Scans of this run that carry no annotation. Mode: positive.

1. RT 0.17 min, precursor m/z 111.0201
82.987  0.06
92.975  0.04
93.012  1.00
101.963  0.05
111.021  0.60

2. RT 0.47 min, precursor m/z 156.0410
56.908  0.09
56.963  0.04
60.936  0.17
61.936  0.62
61.978  0.04
68.983  0.40
73.025  0.06
96.008  0.25
97.976  0.22
103.973  0.85
104.905  0.19
110.022  0.33
110.069  0.07
112.052  0.91
112.089  0.05
118.961  0.11
120.006  0.17
120.953  0.20
124.951  0.53
125.961  0.20
138.964  0.61
156.043  1.00

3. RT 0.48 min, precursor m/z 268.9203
153.141  0.02
206.920  0.07
232.972  0.03
240.867  0.06
249.921  0.07
250.915  0.06
250.962  0.46
268.923  1.00

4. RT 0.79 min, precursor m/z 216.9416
151.007  0.08
152.954  0.09
155.984  0.05
166.951  0.04
170.994  0.08
180.977  0.43
185.006  0.23
189.911  0.21
196.863  0.06
198.938  0.76
198.982  0.43
199.209  0.04
207.890  0.14
216.941  1.00

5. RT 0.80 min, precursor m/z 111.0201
92.944  0.08
93.012  1.00
111.022  0.44

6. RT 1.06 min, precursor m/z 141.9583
56.942  0.06
58.073  0.04
68.981  0.02
84.961  0.04
97.969  0.29
98.962  0.01
110.007  0.03
124.953  0.03
127.947  0.10
141.958  1.00

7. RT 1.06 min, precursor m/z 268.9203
197.932  0.12
206.892  0.10
232.889  0.02
232.955  0.10
236.946  0.06
241.898  0.13
249.907  0.03
250.918  0.26
250.959  0.18
251.027  0.04
251.047  0.04
251.960  0.02
253.077  0.03
258.946  0.04
268.920  1.00

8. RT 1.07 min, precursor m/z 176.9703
84.959  0.29
130.964  1.00
140.958  0.04
158.968  0.14
176.972  0.23

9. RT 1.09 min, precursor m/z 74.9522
56.940  1.00
57.034  0.57
57.050  0.10
57.250  0.22
58.062  0.90
60.984  0.50
68.847  0.14

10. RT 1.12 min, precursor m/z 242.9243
71.081  0.11
84.082  0.22
87.041  0.17
106.949  1.00
152.090  0.06
161.004  0.08
206.930  0.11

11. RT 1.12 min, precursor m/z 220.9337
72.077  0.04
84.083  0.11
90.976  1.00
140.013  0.04
146.068  0.07
159.048  0.12
161.094  0.04
186.112  0.06

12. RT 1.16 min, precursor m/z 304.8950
64.979  0.17
90.977  1.00
91.011  0.04
112.085  0.74
124.993  0.40
165.888  0.04
194.907  0.49
226.901  0.45
228.063  0.17
241.065  0.22
250.918  0.20
256.978  0.61
257.924  0.56
286.907  0.60

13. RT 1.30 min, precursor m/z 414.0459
85.027  0.24
173.961  0.21
185.960  0.31
186.969  0.35
197.959  0.57
198.041  0.17
203.967  0.27
209.956  0.29
211.975  0.23
215.967  0.17
227.967  0.30
233.980  0.82
235.998  0.36
251.972  0.22
254.010  0.27
269.984  0.32
275.991  0.71
287.992  0.29
290.020  0.28
294.000  0.38
306.001  0.44
324.011  1.00

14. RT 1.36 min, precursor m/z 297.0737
110.975  0.37
113.017  0.20
129.011  0.34
130.996  0.23
135.022  1.00
144.979  0.23
149.003  0.38
152.968  0.24
169.006  0.49
170.998  0.37
171.022  0.99
177.034  1.00
183.027  0.20
186.967  0.36
189.034  0.88
200.043  0.23
203.043  0.23
213.031  0.64
213.053  0.46
215.010  0.34
219.040  0.52
261.055  0.33

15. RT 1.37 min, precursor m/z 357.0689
144.984  0.15
147.038  0.34
157.007  0.14
158.991  0.21
170.998  0.21
174.990  0.25
177.009  0.22
187.029  0.14
191.021  1.00
192.981  0.18
198.921  0.14
205.000  0.12
216.958  0.12
238.095  0.10
249.060  0.18
251.037  0.14
265.023  0.66
275.002  0.21
277.946  0.13
307.030  0.13
318.942  0.10
321.024  0.12

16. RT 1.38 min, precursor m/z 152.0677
56.964  0.27
59.073  0.36
87.968  0.13
91.876  0.06
104.974  0.35
110.973  0.18
119.949  0.09
122.005  0.13
122.971  0.06
133.987  0.15
152.066  1.00

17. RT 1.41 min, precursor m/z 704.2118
281.066  0.03
362.094  0.05
533.155  0.45
533.653  0.16
704.210  1.00

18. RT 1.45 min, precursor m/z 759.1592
219.016  0.06
243.019  0.09
261.027  0.59
314.022  0.06
321.051  0.17
381.069  0.35
381.937  0.05
417.046  1.00
418.053  0.08
441.090  0.74
471.103  0.10
501.110  0.07
511.097  0.04
561.125  0.08
723.187  0.07

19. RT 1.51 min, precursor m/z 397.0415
157.010  0.02
185.002  0.03
275.990  0.04
276.997  0.24
277.039  0.04
289.003  0.03
306.001  0.05
307.006  0.40
337.021  0.02
352.026  0.11
374.078  0.12
376.218  0.02
376.980  0.03
378.989  0.04
397.039  1.00

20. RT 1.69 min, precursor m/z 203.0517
68.981  0.04
87.950  0.08
109.024  0.09
109.957  0.09
113.006  0.10
118.972  0.08
120.948  0.08
122.967  0.21
127.020  0.18
140.962  0.06
149.931  0.13
152.979  1.00
166.958  0.53
166.994  0.27
181.001  0.10
184.988  0.05
203.050  0.25

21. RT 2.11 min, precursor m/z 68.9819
57.929  0.20
68.981  1.00

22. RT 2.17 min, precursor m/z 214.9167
84.960  1.00
96.928  0.17
97.936  0.12
127.003  0.11
136.931  0.36
140.918  0.84
150.907  0.08
150.943  0.15
151.920  0.16
152.920  0.09
155.921  0.23
164.962  0.11
170.923  0.20
178.971  0.12
184.927  0.11
186.945  0.12
196.893  0.20
196.985  0.25
200.094  0.32

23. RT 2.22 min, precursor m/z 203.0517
104.962  0.03
138.927  0.06
166.957  0.05
166.992  0.03
170.988  0.43
184.885  0.06
184.943  0.03
184.968  0.15
185.005  0.73
203.052  1.00

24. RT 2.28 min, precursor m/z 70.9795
56.963  0.16
65.274  0.05
70.980  1.00

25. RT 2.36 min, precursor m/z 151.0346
94.960  0.10
103.013  0.04
115.075  0.11
118.939  0.03
119.003  0.03
122.970  0.19
132.906  0.04
132.960  0.84
132.998  0.12
133.026  0.47
141.924  0.05
151.033  1.00

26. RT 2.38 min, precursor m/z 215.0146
57.071  0.15
84.959  0.83
96.924  0.11
109.015  0.07
120.949  0.12
136.934  0.25
140.916  1.00
150.946  0.21
152.960  0.07
168.941  0.08
168.952  0.15
170.927  0.18
178.908  0.07
178.976  0.19
196.904  0.33
196.940  0.18
196.987  0.10
201.003  0.08
215.015  0.10

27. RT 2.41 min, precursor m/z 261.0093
83.034  0.53
84.959  0.34
95.048  0.22
109.013  0.79
112.987  0.36
127.023  1.00
129.002  0.28
136.928  0.20
146.959  0.58
147.013  0.29
152.918  0.64
155.915  0.25
156.888  0.24
171.012  0.33
180.999  0.55
184.984  0.23
196.919  0.24
214.908  0.22
224.909  0.55
224.936  0.36
230.889  0.25
242.947  0.31

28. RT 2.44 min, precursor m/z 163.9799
73.943  0.04
86.956  0.05
101.938  0.20
103.956  0.04
106.966  0.09
106.988  0.07
113.942  0.03
115.967  0.05
117.969  0.13
118.992  0.24
131.002  0.05
131.950  0.72
131.974  0.09
133.967  0.04
134.941  0.06
138.938  0.04
140.985  0.21
145.939  0.04
154.979  0.12
163.979  1.00

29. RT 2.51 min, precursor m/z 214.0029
68.966  0.05
151.918  0.09
167.999  0.16
172.915  0.33
181.932  0.62
182.191  0.09
183.911  0.18
183.945  0.09
195.912  0.17
195.946  0.22
196.984  0.21
197.081  0.07
214.000  1.00

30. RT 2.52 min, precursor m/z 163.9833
75.042  0.04
84.962  0.09
100.932  0.07
101.939  0.17
103.953  0.11
113.941  0.05
115.967  0.20
117.971  0.11
118.939  0.07
130.963  0.08
131.950  1.00
131.977  0.27
132.954  0.04
133.968  0.30
140.987  0.35
145.953  0.05
154.956  0.08

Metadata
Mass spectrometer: 6545 Q-TOF LC/MS
Run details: run type: blank
Study: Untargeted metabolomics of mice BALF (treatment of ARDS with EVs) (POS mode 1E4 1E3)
